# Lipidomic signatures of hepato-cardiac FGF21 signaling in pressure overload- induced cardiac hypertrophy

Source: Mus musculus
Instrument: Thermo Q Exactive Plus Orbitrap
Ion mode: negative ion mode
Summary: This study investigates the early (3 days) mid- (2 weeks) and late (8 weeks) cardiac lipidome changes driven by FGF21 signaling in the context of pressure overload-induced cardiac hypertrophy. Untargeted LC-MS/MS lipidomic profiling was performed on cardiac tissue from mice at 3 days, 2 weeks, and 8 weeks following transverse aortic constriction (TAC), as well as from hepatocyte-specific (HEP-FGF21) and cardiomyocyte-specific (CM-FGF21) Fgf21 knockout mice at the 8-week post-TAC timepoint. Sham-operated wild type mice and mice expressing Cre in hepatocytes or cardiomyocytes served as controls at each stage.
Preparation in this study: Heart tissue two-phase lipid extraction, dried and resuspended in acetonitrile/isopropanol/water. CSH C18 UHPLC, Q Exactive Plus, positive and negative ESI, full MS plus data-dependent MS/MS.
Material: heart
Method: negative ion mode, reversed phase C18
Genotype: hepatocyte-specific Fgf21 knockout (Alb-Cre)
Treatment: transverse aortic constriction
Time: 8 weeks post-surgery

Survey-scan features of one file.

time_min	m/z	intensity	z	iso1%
13.06	341.196	7.0e4	-	-
13.07	178.858	2.0e5	-	-
13.07	246.895	1.5e5	-	-
13.07	249.892	1.1e5	-	-
13.07	176.858	8.9e4	-	-
13.07	192.855	8.0e4	-	-
13.07	212.997	7.1e4	-	-
13.07	599.035	6.2e4	-	-
13.07	247.899	6.1e4	-	-
13.09	818.630	2.6e5	1	54
13.09	339.009	9.3e4	-	-
13.09	879.596	9.0e4	-	-
13.09	831.632	8.5e4	-	-
13.09	625.050	6.5e4	-	-
13.09	831.596	6.4e4	-	-
13.09	257.005	6.3e4	-	-
13.10	814.643	2.9e5	1	65
13.10	790.541	1.2e5	-	-
13.10	894.661	8.2e4	-	-
13.10	583.040	7.5e4	-	-
13.10	928.620	6.8e4	-	-
13.10	223.019	6.3e4	-	-
13.11	832.609	2.9e5	1	47
13.11	872.684	2.9e5	1	44
13.11	667.564	2.3e5	-	-
13.11	820.588	2.2e5	1	56
13.11	819.661	2.2e5	1	57
13.11	201.879	1.3e5	-	-
13.11	497.025	7.1e4	-	-
13.13	846.669	3.2e5	1	46
13.13	178.858	2.2e5	-	-
13.13	868.645	1.8e5	1	53
13.13	872.640	1.5e5	1	48
13.13	210.848	1.5e5	-	-
13.13	218.877	8.9e4	-	-
13.13	877.489	8.7e4	-	-
13.13	830.593	8.7e4	-	-
13.13	828.486	8.5e4	-	-
13.13	850.562	7.5e4	1	80
13.13	419.033	6.9e4	-	-
13.13	423.008	6.6e4	-	-
13.13	401.043	5.9e4	-	-
13.15	960.670	1.7e5	-	-
13.15	774.582	1.3e5	-	-
13.15	863.659	1.2e5	-	-
13.15	415.022	7.7e4	-	-
13.15	483.046	6.2e4	-	-
13.15	274.996	6.1e4	-	-
13.15	623.034	6.0e4	-	-
13.15	163.889	6.0e4	-	-
13.15	591.048	6.0e4	-	-
13.16	1006.607	3.4e5	1	70
13.16	473.283	2.4e5	1	43
13.16	481.333	1.2e5	-	-
13.16	162.887	1.1e5	-	-
13.16	161.888	9.0e4	-	-
13.16	194.988	7.4e4	-	-
13.16	547.058	7.3e4	-	-
13.16	525.019	6.8e4	-	-
13.18	1005.607	2.4e5	-	-
13.18	934.656	2.0e5	1	74
13.18	925.664	1.9e5	-	-
13.18	704.561	1.8e5	-	-
13.18	815.563	1.7e5	-	-
13.18	743.595	1.5e5	-	-
13.18	723.536	1.2e5	-	-
13.18	927.507	1.1e5	-	-
13.18	728.604	8.1e4	-	-
13.18	164.070	7.7e4	-	-
13.18	597.056	7.2e4	-	-
13.18	541.031	6.7e4	-	-
13.18	641.045	6.7e4	-	-
13.18	621.038	6.5e4	-	-
13.19	980.590	3.4e5	1	63
13.19	709.647	2.5e5	1	41
13.19	735.582	2.3e5	1	39
13.19	626.548	2.1e5	1	40
13.19	798.650	2.1e5	-	-
13.19	718.575	1.9e5	-	-
13.19	701.584	1.4e5	-	-
13.19	760.585	1.2e5	-	-
13.19	1007.898	9.8e4	-	-
13.19	695.505	9.7e4	-	-
13.19	353.025	8.8e4	-	-
13.19	784.588	8.4e4	-	-
13.19	774.545	8.0e4	-	-
13.19	463.023	6.9e4	-	-
13.19	693.038	6.2e4	-	-
13.19	581.044	6.0e4	-	-
13.19	196.878	5.9e4	-	-
13.22	1141.844	3.0e5	1	105
13.22	899.647	2.6e5	1	54
13.22	598.517	2.3e5	-	-
13.22	979.592	2.1e5	-	-
13.22	1024.889	1.1e5	-	-
13.22	870.660	1.0e5	-	-
13.22	399.010	7.9e4	-	-
13.22	467.034	6.2e4	-	-
13.22	252.991	6.1e4	-	-
13.23	863.687	1.8e5	-	-
13.23	844.644	1.7e5	-	-
13.23	445.032	9.0e4	-	-
13.23	184.097	8.7e4	-	-
13.23	381.020	8.1e4	-	-
13.23	289.012	7.9e4	-	-
13.23	577.032	7.1e4	-	-
13.23	517.031	7.0e4	-	-
13.23	627.029	6.9e4	-	-
13.23	395.035	6.8e4	-	-
13.23	513.019	6.7e4	-	-
13.25	176.858	1.2e5	-	-
13.25	226.994	1.2e5	-	-
13.25	230.988	9.0e4	-	-
13.25	164.996	6.3e4	-	-
13.25	605.043	6.2e4	-	-
13.25	214.098	6.0e4	-	-
13.26	337.030	8.8e4	-	-
13.26	431.016	7.6e4	-	-
13.26	851.614	6.9e4	-	-
13.26	152.996	6.2e4	-	-
13.28	877.630	1.9e5	1	56
13.28	210.848	1.8e5	-	-
13.29	178.858	3.3e5	-	-
13.29	208.848	9.9e4	-	-
13.29	903.506	8.7e4	-	-
13.29	395.015	6.6e4	-	-
13.29	495.029	6.5e4	-	-
13.31	872.618	2.5e5	1	36
13.31	816.593	2.1e5	1	54
13.31	883.693	1.3e5	-	-
13.31	974.617	8.2e4	-	-
13.31	391.002	8.1e4	-	-
13.31	321.018	7.7e4	-	-
13.31	245.004	6.8e4	-	-
13.31	615.046	6.7e4	-	-
13.31	509.044	6.4e4	-	-
13.31	367.004	6.4e4	-	-
13.32	832.610	1.7e5	1	52
13.32	1048.739	1.3e5	1	75
13.32	627.552	6.8e4	-	-
13.32	597.019	6.4e4	-	-
13.32	481.013	6.4e4	-	-
13.34	1187.752	1.4e5	1	86
13.34	972.657	1.2e5	-	-
13.34	878.593	1.3e5	-	-
13.34	659.036	6.8e4	-	-
13.34	174.998	6.0e4	-	-
13.36	936.671	1.0e5	-	-
13.36	249.892	7.6e4	-	-
13.36	623.054	6.3e4	-	-
13.38	373.011	1.2e5	-	-
13.38	190.858	8.4e4	-	-
13.38	212.997	8.1e4	-	-
13.38	159.978	7.5e4	-	-
13.38	427.021	6.7e4	-	-
13.38	295.001	5.9e4	-	-
13.40	804.593	3.9e5	-	-
13.40	178.858	3.9e5	-	-
13.40	217.878	2.8e5	-	-
13.40	210.848	2.0e5	-	-
13.40	176.858	1.8e5	-	-
13.40	726.582	1.2e5	-	-
13.40	332.856	1.0e5	-	-
13.40	335.857	9.3e4	-	-
13.40	154.991	8.0e4	-	-
13.40	601.031	6.5e4	-	-
13.40	485.025	6.2e4	-	-
13.40	483.009	5.9e4	-	-
13.42	245.824	1.8e5	-	-
13.42	219.875	9.1e4	-	-
13.43	798.603	3.6e5	1	55
13.43	818.630	1.5e5	-	-
13.43	176.997	7.9e4	-	-
13.43	509.044	6.4e4	-	-
13.45	876.683	8.6e4	-	-
13.46	804.580	3.3e5	1	56
13.46	912.672	2.3e5	1	55
13.46	1072.739	2.0e5	1	66
13.46	742.577	8.6e4	-	-
13.48	778.567	4.0e5	1	56
13.48	848.619	3.9e5	1	49
13.48	654.561	3.0e5	-	-
13.48	1383.874	2.3e5	1	105
13.48	171.884	1.6e5	-	-
13.48	355.020	1.4e5	-	-
13.48	293.180	1.2e5	-	-
13.48	246.895	1.1e5	-	-
13.48	204.989	1.0e5	-	-
13.48	230.988	6.8e4	-	-
13.48	827.600	6.6e4	-	-
13.48	163.889	6.1e4	-	-
13.49	247.892	3.4e5	-	-
13.49	192.855	6.8e4	-	-
13.51	907.695	8.1e4	-	-
13.51	557.026	6.3e4	-	-
13.51	301.012	6.1e4	-	-
13.52	341.196	5.9e4	-	-
13.54	785.647	2.5e5	-	-
13.54	913.663	2.0e5	1	59
13.54	786.661	1.8e5	-	-
